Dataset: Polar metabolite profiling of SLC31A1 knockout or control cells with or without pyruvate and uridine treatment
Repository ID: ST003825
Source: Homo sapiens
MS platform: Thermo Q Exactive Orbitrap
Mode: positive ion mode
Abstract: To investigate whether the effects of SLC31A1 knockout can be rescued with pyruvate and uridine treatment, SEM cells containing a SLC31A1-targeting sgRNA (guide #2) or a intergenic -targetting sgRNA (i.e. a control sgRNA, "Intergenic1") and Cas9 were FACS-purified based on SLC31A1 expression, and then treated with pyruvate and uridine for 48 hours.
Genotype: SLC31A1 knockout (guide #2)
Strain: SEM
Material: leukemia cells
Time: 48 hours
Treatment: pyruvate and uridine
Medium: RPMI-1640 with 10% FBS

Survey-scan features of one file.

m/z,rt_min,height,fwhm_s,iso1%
259.092,6.94,2.2e5,22,-
191.102,6.94,2.1e5,30,-
120.062,6.94,1.9e5,16,-
325.063,6.94,1.6e5,30,-
276.107,6.94,9.8e4,28,-
289.102,6.94,9.6e4,31,-
123.097,6.94,9.5e4,21,-
510.144,6.94,7.8e4,22,-
424.143,6.94,7.1e4,22,-
204.044,6.94,7.1e4,24,-
181.061,6.94,6.9e4,43,-
172.024,6.94,6.6e4,21,-
162.009,6.94,6.1e4,22,-
299.084,6.94,5.8e4,21,-
413.066,6.94,5.5e4,16,-
201.051,6.94,5.0e4,15,-
135.055,6.94,4.9e4,13,-
273.108,6.94,4.5e4,72,-
453.075,6.94,4.4e4,12,-
346.112,6.94,4.0e4,7,-
121.071,6.94,3.9e4,15,-
383.100,6.96,9.1e4,33,-
295.052,6.96,8.7e4,21,-
452.074,6.96,8.2e4,39,-
238.082,6.96,7.4e4,28,-
218.085,6.96,5.7e4,10,-
582.144,6.96,4.9e4,10,-
442.154,6.96,4.8e4,15,-
384.103,6.96,4.6e4,18,-
403.097,6.96,4.6e4,9,-
293.086,6.96,3.9e4,16,-
288.107,6.96,3.8e4,13,-
358.123,6.99,4.0e5,27,-
282.083,6.99,2.6e5,27,-
274.080,6.99,2.3e5,19,-
297.068,6.99,2.1e5,28,-
181.028,6.99,1.7e5,40,-
277.055,6.99,1.1e5,19,-
164.092,6.99,8.2e4,27,-
297.107,6.99,7.4e4,30,-
241.081,6.99,7.1e4,30,-
259.081,6.99,6.9e4,25,-
224.088,6.99,6.5e4,33,-
214.032,6.99,5.7e4,21,-
287.123,6.99,5.7e4,39,-
240.086,6.99,4.0e4,12,-
434.110,6.99,4.0e4,15,-
183.076,7.01,3.0e5,34,-
199.071,7.01,1.6e5,43,-
258.072,7.01,1.5e5,24,-
361.123,7.01,1.5e5,33,-
183.061,7.01,1.2e5,36,-
271.092,7.01,8.3e4,21,-
158.045,7.01,7.9e4,24,-
136.039,7.01,7.3e4,31,-
413.139,7.01,7.3e4,22,-
198.076,7.01,6.9e4,54,-
504.070,7.01,5.8e4,22,-
357.091,7.01,5.3e4,19,-
155.010,7.01,4.8e4,21,-
328.076,7.01,4.5e4,13,-
159.113,7.01,4.3e4,19,-
390.119,7.04,4.3e5,31,-
160.133,7.04,2.4e5,19,-
463.088,7.04,1.8e5,22,-
227.066,7.04,8.8e4,30,-
229.118,7.04,8.3e4,30,-
388.105,7.04,8.2e4,31,-
298.052,7.04,7.7e4,22,-
409.084,7.04,6.9e4,22,-
444.378,7.04,6.3e4,52,-
380.154,7.04,5.1e4,15,-
321.128,7.06,3.6e5,34,-
279.058,7.06,1.1e5,27,-
485.070,7.06,1.0e5,31,-
194.048,7.06,7.9e4,39,-
130.123,7.06,7.4e4,10,-
205.118,7.06,5.4e4,19,-
187.108,7.09,1.6e5,30,-
146.081,7.09,1.4e5,103,-
538.005,7.09,1.4e5,25,-
272.076,7.09,1.3e5,27,-
219.019,7.09,9.8e4,13,-
277.074,7.09,9.7e4,15,-
175.071,7.09,7.7e4,37,-
175.090,7.09,5.8e4,136,-
140.034,7.09,5.7e4,25,-
417.064,7.09,5.6e4,19,-
121.081,7.11,3.8e5,21,-
377.117,7.11,2.3e5,10,-
345.080,7.11,1.7e5,81,-
165.066,7.11,1.5e5,30,-
433.107,7.11,1.4e5,37,-
215.102,7.11,1.4e5,18,-
158.092,7.11,1.2e5,21,-
261.144,7.11,1.1e5,30,-
304.149,7.11,1.0e5,15,-
159.185,7.11,9.8e4,16,-
179.081,7.11,8.8e4,21,-
490.154,7.11,8.1e4,18,-
329.004,7.11,7.9e4,78,-
170.117,7.11,7.2e4,57,-
302.097,7.11,7.1e4,24,-
314.134,7.11,7.1e4,33,-
151.050,7.11,6.8e4,27,-
420.317,7.11,6.8e4,151,-
181.049,7.11,6.6e4,28,-
101.060,7.11,6.5e4,114,-
124.089,7.11,5.8e4,9,-
375.101,7.11,5.8e4,7,-
222.103,7.11,5.7e4,10,-
228.086,7.11,5.5e4,13,-
157.097,7.14,3.6e5,21,-
167.154,7.14,2.6e5,176,-
389.122,7.14,1.2e5,34,-
391.122,7.14,1.1e5,22,-
113.023,7.14,9.4e4,37,-
121.087,7.14,8.2e4,15,-
278.074,7.14,7.9e4,24,-
432.148,7.14,7.8e4,12,-
366.074,7.14,6.6e4,28,-
334.112,7.14,6.1e4,28,-
329.086,7.14,5.8e4,28,-
241.045,7.14,5.5e4,19,-
313.143,7.14,5.0e4,21,-
268.129,7.14,4.7e4,28,-
79.029,7.14,4.6e4,37,-
117.068,7.16,3.4e5,19,-
116.039,7.16,2.1e5,13,-
116.077,7.16,1.7e5,19,-
289.072,7.16,1.5e5,37,-
401.069,7.16,1.2e5,27,-
182.165,7.16,1.2e5,106,-
315.070,7.16,1.0e5,36,-
385.155,7.16,7.5e4,24,-
327.069,7.16,7.2e4,21,-
277.091,7.16,6.7e4,39,-
163.111,7.16,5.8e4,15,-
160.097,7.16,5.0e4,46,-
332.096,7.16,4.5e4,13,-
193.061,7.16,4.0e4,10,-
176.092,7.19,2.1e5,24,-
130.159,7.19,2.0e5,116,-
154.050,7.19,1.5e5,90,-
305.086,7.19,1.5e5,28,-
141.018,7.19,1.4e5,28,-
217.118,7.19,1.4e5,30,-
344.096,7.19,1.3e5,57,-
116.079,7.19,1.2e5,15,-
385.086,7.19,1.1e5,37,-
462.159,7.19,1.0e5,24,-
116.062,7.19,9.8e4,15,-
442.098,7.19,9.1e4,30,-
155.034,7.19,9.0e4,40,-
361.075,7.19,8.5e4,22,-
480.114,7.19,8.0e4,27,-
122.089,7.19,7.2e4,15,-
648.190,7.19,6.4e4,10,-
179.034,7.19,6.4e4,22,-
71.012,7.19,5.4e4,22,-
168.069,7.19,5.2e4,12,-
431.076,7.19,4.9e4,24,-
197.044,7.21,4.0e5,33,-
190.107,7.21,2.6e5,75,-
209.044,7.21,1.9e5,33,-
183.029,7.21,1.7e5,27,-
173.044,7.21,1.1e5,31,-
389.030,7.21,1.0e5,33,-
244.093,7.21,9.0e4,30,-
149.044,7.21,7.4e4,19,-
246.097,7.21,6.8e4,33,-
139.087,7.21,5.4e4,31,-
652.186,7.21,5.0e4,13,-
347.096,7.24,3.0e5,73,-
279.070,7.24,1.6e5,69,-
533.130,7.24,7.7e4,15,-
140.126,7.24,7.0e4,36,-
310.175,7.24,7.0e4,9,-
115.050,7.24,4.6e4,24,-
119.081,7.26,2.0e5,52,-
263.095,7.26,1.4e5,25,-
304.084,7.26,1.3e5,45,-
116.057,7.26,9.8e4,22,-
369.077,7.26,6.8e4,34,-
326.084,7.26,6.0e4,36,-
303.118,7.26,6.0e4,36,-
127.076,7.28,4.0e5,18,-
116.067,7.28,3.7e5,12,-
367.048,7.28,2.2e5,33,-
555.109,7.28,1.9e5,16,-
144.096,7.28,1.4e5,15,-
211.071,7.28,9.3e4,51,-
499.066,7.28,8.8e4,19,-
377.087,7.28,7.3e4,21,-
366.051,7.28,6.2e4,28,-
227.183,7.28,5.3e4,18,-
185.111,7.28,5.2e4,10,-
340.122,7.28,4.4e4,15,-
191.105,7.31,4.1e5,9,-
308.133,7.31,3.3e5,49,25
119.049,7.31,2.2e5,18,-
189.123,7.31,1.9e5,15,-
156.075,7.33,3.2e5,16,-
428.091,7.33,2.6e5,18,-
147.044,7.33,2.5e5,18,-
383.136,7.33,1.6e5,55,-
153.066,7.33,1.5e5,37,-
169.061,7.33,1.2e5,33,-
257.090,7.33,1.2e5,19,-
123.079,7.33,9.5e4,16,-
301.031,7.33,9.1e4,33,-
233.134,7.33,7.4e4,13,-
128.071,7.36,3.0e5,21,-
319.063,7.36,2.2e5,42,-
201.051,7.36,2.1e5,22,-
333.128,7.36,1.6e5,70,-
786.157,7.36,1.5e5,15,43
177.160,7.36,7.5e4,27,-
323.079,7.36,7.3e4,57,-
453.172,7.36,6.0e4,6,-
215.074,7.36,5.1e4,12,-
150.076,7.38,3.7e5,28,-
187.071,7.38,3.6e5,54,-
191.105,7.38,3.2e5,10,-
182.078,7.38,1.2e5,21,-
234.077,7.38,8.6e4,66,-
475.154,7.38,3.6e4,9,-
229.154,7.41,1.1e5,18,-
116.105,7.41,6.8e4,11,-
184.181,7.41,6.4e4,22,-
405.112,7.41,5.5e4,39,-
160.097,7.41,4.8e4,9,-
415.096,7.41,4.2e4,15,-
225.071,7.43,3.7e5,61,-
144.029,7.43,7.2e4,45,-
95.060,7.43,7.1e4,40,-
512.160,7.43,6.8e4,60,-
287.087,7.43,5.2e4,10,-
240.050,7.43,4.9e4,23,-
152.057,7.43,4.7e4,12,-
122.081,7.46,3.5e5,14,-
190.035,7.46,3.1e5,67,-
379.085,7.46,1.0e5,46,-
218.085,7.46,8.5e4,31,-
275.095,7.46,4.9e4,15,-
230.027,7.48,4.1e5,66,-
233.113,7.48,1.5e5,37,-
327.102,7.48,1.5e5,39,-
318.080,7.48,6.3e4,52,-
101.060,7.48,5.9e4,24,-
194.092,7.48,5.2e4,30,-
318.117,7.51,7.9e4,60,-
136.021,7.51,3.6e4,17,-
385.072,7.53,7.9e4,88,-
246.001,7.53,6.4e4,20,-
404.128,7.53,4.5e4,23,-
224.039,7.53,3.7e4,8,-
234.097,7.56,4.2e5,102,-
390.101,7.56,1.3e5,36,-
236.014,7.56,1.0e5,36,-
286.054,7.56,6.6e4,23,-
273.108,7.56,6.0e4,37,-
466.154,7.56,5.9e4,34,-
374.106,7.56,4.9e4,17,-
164.067,7.58,2.0e5,33,-
206.066,7.58,1.5e5,61,-
319.112,7.58,8.2e4,33,-
120.061,7.58,7.5e4,39,-
214.180,7.58,4.4e4,11,-
158.081,7.58,4.2e4,12,-
445.976,7.61,1.5e5,11,-
123.040,7.61,1.2e5,37,-
168.069,7.61,1.0e5,14,-
89.034,7.61,9.4e4,26,-
130.061,7.61,7.3e4,39,-
327.069,7.61,6.5e4,21,-
303.118,7.61,6.0e4,11,-
246.108,7.61,6.0e4,27,-
229.199,7.61,5.3e4,33,-
469.093,7.61,4.7e4,12,-
288.118,7.61,4.6e4,9,-
151.050,7.61,4.6e4,14,-
75.055,7.61,4.5e4,8,-
180.087,7.61,4.5e4,21,-
460.202,7.61,4.3e4,11,-
314.134,7.61,4.2e4,11,-
230.113,7.63,3.5e5,30,-
246.097,7.63,2.4e5,30,-
307.065,7.63,1.6e5,58,-
302.086,7.63,1.2e5,46,-
344.057,7.63,5.8e4,12,-
281.105,7.63,5.4e4,17,-
138.091,7.63,5.3e4,15,-
229.082,7.66,3.1e5,99,-
318.128,7.66,1.2e5,14,-
424.107,7.66,1.0e5,75,-
367.015,7.66,8.4e4,6,-
120.069,7.66,5.5e4,21,-
452.320,7.66,4.5e4,18,-
351.042,7.69,3.4e5,12,-
348.099,7.69,4.6e4,15,-
160.133,7.71,2.2e5,21,-
144.138,7.71,8.3e4,49,-
448.118,7.71,6.7e4,9,-
361.074,7.71,5.8e4,10,-
160.097,7.71,5.2e4,17,-
173.092,7.74,4.0e5,19,-
391.086,7.74,2.6e5,31,-
168.077,7.74,2.2e5,22,-
277.089,7.74,1.0e5,36,-
355.063,7.74,6.5e4,20,-
419.079,7.74,4.3e4,14,-
144.102,7.76,1.3e5,19,-
253.111,7.76,7.8e4,54,-
250.988,7.76,7.1e4,51,-
510.144,7.76,6.4e4,21,-
346.086,7.76,6.1e4,17,-
184.181,7.76,5.9e4,7,-
372.090,7.76,5.6e4,16,-
431.077,7.76,4.9e4,9,-
217.070,7.79,9.5e4,34,-
292.083,7.79,9.1e4,13,-
209.003,7.79,5.4e4,6,-
359.038,7.81,2.5e5,9,-
208.045,7.81,1.8e5,66,-
285.071,7.81,8.9e4,70,-
116.067,7.81,8.1e4,10,-
358.042,7.81,6.9e4,6,-
140.126,7.81,6.4e4,27,-
170.045,7.81,5.9e4,55,-
336.128,7.81,5.6e4,37,-
256.045,7.81,5.5e4,10,-
403.096,7.83,2.6e5,39,31
244.129,7.83,1.2e5,22,-
213.123,7.83,1.1e5,28,-
394.104,7.83,5.2e4,13,-
140.034,7.83,5.0e4,9,-
243.097,7.86,2.7e5,18,-
163.071,7.86,2.0e5,18,-
151.029,7.86,1.4e5,22,-
178.123,7.86,1.2e5,31,-
349.086,7.86,1.0e5,30,-
304.102,7.86,9.7e4,96,-
370.132,7.86,6.8e4,42,-
130.086,7.86,6.7e4,34,-
788.608,7.86,6.2e4,15,-
332.144,7.86,5.5e4,43,-
331.043,7.88,2.4e5,12,-
326.088,7.88,2.3e5,9,-
221.065,7.88,1.1e5,13,-
178.035,7.88,1.0e5,52,-
147.022,7.88,7.4e4,25,-
171.040,7.88,7.2e4,31,-
287.087,7.88,7.1e4,27,-
120.070,7.88,6.6e4,31,-
384.091,7.88,5.2e4,6,-
149.027,7.91,2.9e5,13,-
362.107,7.91,1.6e5,55,-
500.104,7.91,1.4e5,12,-
170.129,7.91,1.1e5,70,-
400.123,7.91,9.8e4,6,-
212.055,7.91,8.5e4,96,-
192.034,7.91,5.7e4,7,-
430.089,7.93,3.1e5,61,-
216.050,7.93,2.9e5,12,-
258.060,7.93,2.0e5,55,-
196.060,7.93,1.9e5,43,-
192.038,7.93,1.7e5,22,-
205.191,7.93,1.4e5,100,-
261.108,7.93,1.3e5,55,-
200.055,7.93,1.2e5,61,-
502.121,7.93,9.7e4,9,-
325.030,7.93,9.3e4,7,-
154.044,7.93,8.2e4,34,-
346.112,7.93,7.4e4,36,-
316.101,7.93,7.3e4,84,-
328.103,7.93,6.8e4,12,-
177.066,7.93,6.5e4,37,-
399.087,7.93,6.1e4,15,-
301.102,7.93,5.8e4,36,-
178.050,7.93,5.7e4,13,-
810.127,7.96,3.3e5,15,31
363.091,7.96,3.1e5,19,-
271.092,7.96,2.5e5,22,-
195.061,7.96,2.0e5,49,-
359.107,7.96,2.0e5,37,-
159.076,7.96,1.9e5,22,-
247.128,7.96,1.8e5,13,-
160.024,7.96,1.4e5,37,-
471.112,7.96,1.3e5,9,-
127.050,7.96,1.0e5,39,-
302.052,7.96,1.0e5,9,-
272.087,7.96,9.6e4,24,-
374.106,7.96,9.1e4,25,-
554.131,7.96,8.4e4,21,-
297.097,7.96,8.2e4,7,-
319.022,7.96,8.2e4,7,-
329.086,7.96,7.9e4,85,-
264.088,7.96,7.4e4,18,-
415.097,7.96,7.2e4,13,-
